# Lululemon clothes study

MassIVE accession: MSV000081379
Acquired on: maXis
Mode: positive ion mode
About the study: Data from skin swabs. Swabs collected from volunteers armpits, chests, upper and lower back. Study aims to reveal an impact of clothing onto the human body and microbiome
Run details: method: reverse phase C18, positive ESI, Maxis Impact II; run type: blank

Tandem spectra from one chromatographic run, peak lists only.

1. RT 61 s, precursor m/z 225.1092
225.109 100
209.149 13
209.086 12
209.000 16
207.004 25
189.034 17
187.035 18
165.156 20
161.097 22
155.075 20
127.114 13
99.041 10
84.944 21

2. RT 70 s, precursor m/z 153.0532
153.053 100
135.944 21
135.107 20
125.963 16
125.081 27
125.056 19
125.003 20
116.997 19
106.995 28
105.070 22
97.071 20
95.063 20
91.949 23

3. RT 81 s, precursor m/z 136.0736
136.075 100
114.093 12

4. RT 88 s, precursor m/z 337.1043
335.212 45
325.820 59
295.876 49
259.138 53
225.116 51
221.136 69
213.235 53
206.092 100
204.000 49
188.054 47
183.097 61
181.085 59
179.065 43
170.998 43

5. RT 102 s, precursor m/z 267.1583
267.155 100
249.143 21
249.117 19
242.023 21
221.074 12
209.991 18
209.115 20
205.037 20
204.134 29
196.990 22
191.107 19
183.100 21
165.086 31
125.056 21

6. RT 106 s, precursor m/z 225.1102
225.109 100
209.080 14
208.120 15
207.135 19
175.022 14
154.869 12
153.093 22
141.946 14
127.118 19
127.071 24
125.101 15
109.099 14
107.086 13
97.067 15

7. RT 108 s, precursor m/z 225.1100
225.111 100
209.161 27
207.150 13
207.110 16
203.060 17
200.960 16
191.104 21
181.054 19
169.087 14
161.097 16
159.976 23
152.069 18
149.117 18
149.073 27

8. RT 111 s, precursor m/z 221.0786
221.080 77
219.083 63
211.066 46
203.972 31
188.063 100
185.085 94
179.068 91
167.107 86
161.099 97
107.068 54
89.048 57
81.043 17

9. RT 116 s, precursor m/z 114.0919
114.091 100
97.063 17

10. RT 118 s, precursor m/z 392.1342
336.073 20
316.999 19
304.088 26
303.086 100
225.107 18
223.094 23
197.080 19
195.064 18
193.082 20
193.040 25
191.031 32
151.041 52
139.038 37
123.043 20

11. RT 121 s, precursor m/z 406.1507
371.147 14
353.099 15
305.095 12
304.091 35
303.086 100
293.903 15
228.093 13
225.149 14
223.208 14
203.060 12
165.057 24
163.037 21
151.038 35
104.072 20

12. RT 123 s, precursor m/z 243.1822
243.185 100
225.110 20
207.137 29
205.046 19
189.097 33
185.093 19
163.110 20
136.072 23
123.120 53
123.078 19
121.104 23
109.067 25
102.090 65
102.064 19

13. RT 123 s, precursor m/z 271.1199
271.120 100
254.089 12
234.151 14
228.113 22
226.096 17
209.075 12
201.025 14
183.029 15
169.103 14
169.085 13
154.129 13
150.091 13
139.050 16
113.072 16

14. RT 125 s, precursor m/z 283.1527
283.150 100
276.044 9
267.115 9
265.160 12
265.074 8
265.022 8
185.081 12
179.103 8
171.053 9
160.991 9
148.090 9
123.040 8
114.095 11
95.047 9

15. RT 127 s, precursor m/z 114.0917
114.092 100
96.083 14

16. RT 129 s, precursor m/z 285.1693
285.168 100
276.007 27
267.160 24
252.090 27
225.092 28
218.102 33
181.123 24
175.103 25
170.049 26
162.066 25
109.103 23
109.063 23
99.079 28
86.058 25

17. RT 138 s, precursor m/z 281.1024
269.074 35
263.089 79
260.076 49
256.996 34
251.098 44
235.137 37
219.103 55
185.082 100
183.064 39
175.083 43
159.104 37
120.081 36
99.039 33
95.045 34

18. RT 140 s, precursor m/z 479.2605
451.114 20
383.223 17
363.165 17
299.085 16
257.043 17
252.123 35
251.124 100
227.089 19
223.089 17
198.060 17
194.056 17
186.086 15
185.079 17
177.057 17

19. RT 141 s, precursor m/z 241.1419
241.141 100
223.135 25
207.104 20
201.186 18
197.116 19
195.101 18
184.075 17
165.115 19
161.092 17
161.059 19
155.053 25
142.089 17
137.096 21
123.098 18

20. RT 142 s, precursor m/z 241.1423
241.142 100
225.147 32
223.132 24
223.095 44
221.071 24
207.137 26
207.073 28
205.125 23
183.099 23
165.100 25
117.068 25
109.066 26
99.043 25
95.047 21

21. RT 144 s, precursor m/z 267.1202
267.119 100
250.105 11
249.142 12
249.106 12
233.126 11
223.086 15
219.039 12
211.009 11
189.124 11
179.103 15
179.084 11
161.057 13
141.077 15
95.050 11

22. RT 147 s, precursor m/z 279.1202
279.120 100
272.071 19
261.129 17
243.119 63
223.134 19
207.132 20
193.050 18
188.101 17
183.104 20
179.145 19
173.133 17
167.109 16
101.023 20
95.086 22

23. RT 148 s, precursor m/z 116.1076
116.107 100
115.090 16

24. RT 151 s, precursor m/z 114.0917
114.366 6
114.091 100
114.056 12

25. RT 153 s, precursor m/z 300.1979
300.198 100
267.177 40
249.155 31
246.096 43
216.127 46
203.073 40
202.106 56
202.071 31
191.082 36
173.067 31
168.144 38
159.063 54
102.090 93
84.076 31

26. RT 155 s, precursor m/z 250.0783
250.077 100
231.081 31
194.067 28
193.062 43
184.059 41
175.138 29
173.099 33
173.057 31
171.082 34
159.069 35
122.037 36
110.983 36
98.974 47
85.032 30

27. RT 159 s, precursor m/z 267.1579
267.156 100
258.091 12
249.105 12
233.165 12
233.113 14
231.124 31
228.024 13
203.057 12
167.117 12
151.113 12
141.020 15
127.073 13
121.058 12
107.100 11

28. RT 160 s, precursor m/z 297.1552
281.133 55
279.135 100
279.070 78
275.022 64
251.124 53
228.054 53
225.143 53
225.095 55
209.123 59
193.091 52
161.031 62
136.079 52
133.071 59
114.095 59

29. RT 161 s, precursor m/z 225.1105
225.109 100
209.130 19
209.074 17
208.102 17
207.131 16
205.094 19
149.091 29
143.109 17
135.111 18
119.086 24
107.090 16
99.044 31
93.073 19
85.100 19

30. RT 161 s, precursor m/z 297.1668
297.169 100
288.073 12
281.142 13
279.074 13
252.216 13
245.091 18
244.138 12
209.120 12
199.105 14
177.056 12
173.096 12
167.081 12
151.076 15
121.104 15

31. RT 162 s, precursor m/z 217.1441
217.145 100
201.171 19
200.145 23
199.086 19
189.086 17
181.081 20
173.109 19
160.115 21
153.090 19
151.868 20
137.054 17
129.056 20
85.102 19
79.053 21

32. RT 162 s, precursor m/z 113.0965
113.097 89
95.083 100

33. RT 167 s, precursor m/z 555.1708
468.104 27
343.052 25
329.089 34
323.144 29
311.178 28
311.162 26
304.085 26
283.149 31
281.137 38
269.136 38
267.158 33
244.156 29
219.097 25
181.049 100

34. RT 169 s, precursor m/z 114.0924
114.093 100
96.079 14

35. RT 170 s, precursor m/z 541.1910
539.264 19
522.220 16
396.652 26
343.100 24
248.141 21
241.114 17
227.087 17
219.103 42
204.075 19
183.099 16
181.072 18
181.052 100
151.086 15
114.093 16

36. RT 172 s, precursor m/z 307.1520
307.152 100
294.064 13
289.136 24
287.115 15
282.176 15
181.048 18
175.072 13
171.043 16
165.005 13
143.104 12
113.063 15
109.065 13
95.049 14
85.069 16

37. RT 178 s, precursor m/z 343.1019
327.157 49
323.195 20
307.194 16
295.134 35
210.156 18
209.161 16
181.049 70
163.075 77
147.084 16
141.093 15
137.060 100
135.084 28
133.064 24
123.086 16

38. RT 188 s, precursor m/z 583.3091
581.292 31
554.204 28
395.201 100
333.107 27
298.158 48
297.168 81
283.154 38
267.157 55
246.127 37
211.167 37
211.099 48
204.060 29
181.048 52
137.070 29

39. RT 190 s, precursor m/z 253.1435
237.114 81
235.133 100
225.080 81
219.097 87
217.033 77
209.118 81
207.095 90
191.145 100
191.107 77
158.108 77
137.061 87
135.063 77
109.063 84
102.125 77

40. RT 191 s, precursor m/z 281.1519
263.220 77
223.030 100
219.142 97
191.181 91
189.097 100
181.129 89
181.013 80
173.094 74
166.053 86
156.056 74
147.125 89
125.061 83
108.057 77
107.046 74

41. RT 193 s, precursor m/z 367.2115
367.212 100
365.248 13
365.197 30
365.155 13
359.184 9
261.027 9
249.115 10
231.138 11
212.103 10
206.125 11
181.083 13
175.138 18
159.086 11
113.059 10

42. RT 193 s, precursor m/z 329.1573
329.157 100
311.180 12
311.118 12
296.191 11
295.365 8
295.194 18
277.175 11
267.091 8
254.082 8
243.108 9
235.127 9
211.170 9
125.092 8
108.087 10

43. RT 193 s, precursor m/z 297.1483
279.135 37
261.110 34
251.138 27
223.072 27
191.102 26
182.070 33
178.094 23
177.090 23
159.078 22
133.064 100
107.050 46
99.079 21
99.044 26
95.088 20

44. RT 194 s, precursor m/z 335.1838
335.181 100
317.690 19
317.200 21
308.116 22
303.120 20
225.020 19
209.117 23
198.087 17
189.074 24
177.157 21
169.071 17
139.057 20
111.083 18
97.026 17

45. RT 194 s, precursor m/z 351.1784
351.178 100
349.225 20
349.161 31
335.177 18
333.205 19
289.077 22
264.105 19
258.074 24
221.122 18
220.136 18
167.037 20
155.104 18
118.090 19
107.051 37

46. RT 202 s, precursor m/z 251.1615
251.160 100
235.177 15
234.161 11
233.158 11
221.094 16
215.142 13
215.069 14
205.159 14
194.891 14
167.104 12
151.074 13
134.088 11
119.085 11
101.061 14

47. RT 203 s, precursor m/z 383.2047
383.202 100
381.224 42
381.190 53
267.161 26
223.086 28
210.144 25
185.149 26
184.072 30
163.100 28
157.050 27
143.099 23
127.075 26
123.120 26
93.069 23

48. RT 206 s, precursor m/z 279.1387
279.142 100
270.097 33
263.124 24
260.156 24
253.128 27
250.089 28
235.065 30
225.092 26
217.071 24
211.073 23
185.093 23
147.072 28
143.073 27
126.094 35

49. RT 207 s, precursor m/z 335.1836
335.181 100
333.059 20
301.140 21
247.169 21
211.095 19
204.105 18
182.052 23
181.054 23
168.079 41
167.072 27
138.065 21
109.064 21
95.051 18
93.069 18

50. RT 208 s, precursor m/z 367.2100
367.210 100
365.195 48
295.102 14
267.156 13
251.127 15
233.095 20
183.168 13
173.151 13
165.146 13
159.048 14
151.101 13
141.091 19
139.059 14
123.033 20

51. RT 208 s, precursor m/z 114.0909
114.091 100
85.348 21

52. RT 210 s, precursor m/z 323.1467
308.176 59
290.197 44
289.177 48
265.133 45
241.086 47
236.124 52
225.122 100
224.168 44
217.095 48
204.078 45
179.146 45
141.091 52
113.097 53
110.068 55

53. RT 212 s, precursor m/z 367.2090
367.211 100
365.193 56
361.107 26
349.195 41
317.066 21
311.111 28
245.122 22
217.074 23
205.134 26
195.103 22
182.092 22
138.065 24
124.085 22
111.048 21

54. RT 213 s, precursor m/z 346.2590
346.260 100
269.113 20
232.159 19
218.129 15
211.132 19
173.112 15
168.120 15
153.093 21
149.122 14
142.119 14
128.099 14
125.099 14
110.097 14
95.085 15

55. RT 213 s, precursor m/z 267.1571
267.155 100
250.155 14
249.151 16
232.150 17
231.156 15
221.107 14
199.081 16
173.104 14
143.083 14
125.096 16
121.104 13
105.076 14
99.045 13
93.074 14

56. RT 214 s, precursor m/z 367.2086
367.208 100
365.233 38
365.190 59
350.203 33
331.196 36
281.109 26
249.147 35
240.057 29
226.130 26
167.102 26
165.102 32
99.083 32
99.044 27
95.057 28

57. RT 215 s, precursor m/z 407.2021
407.206 100
401.193 18
400.109 15
391.210 22
389.198 24
373.228 15
361.171 15
345.188 15
339.157 15
265.100 17
233.093 24
207.101 15
199.106 15
163.071 15

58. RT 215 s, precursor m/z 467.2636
467.259 100
465.248 52
465.212 30
433.268 20
413.233 20
405.224 29
377.242 25
311.182 26
305.132 20
269.126 20
225.123 21
211.170 34
175.074 20
123.038 22

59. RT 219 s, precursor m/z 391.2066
391.210 100
389.190 17
355.190 8
278.113 8
253.084 8
235.097 10
221.119 9
199.152 9
167.125 9
157.066 8
137.059 9
131.089 9
125.058 9
123.087 8

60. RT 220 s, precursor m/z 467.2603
467.263 100
465.294 45
465.253 67
465.207 64
447.258 55
433.703 26
424.241 26
347.052 26
309.086 31
287.166 28
285.138 28
249.108 72
195.100 27
139.043 25
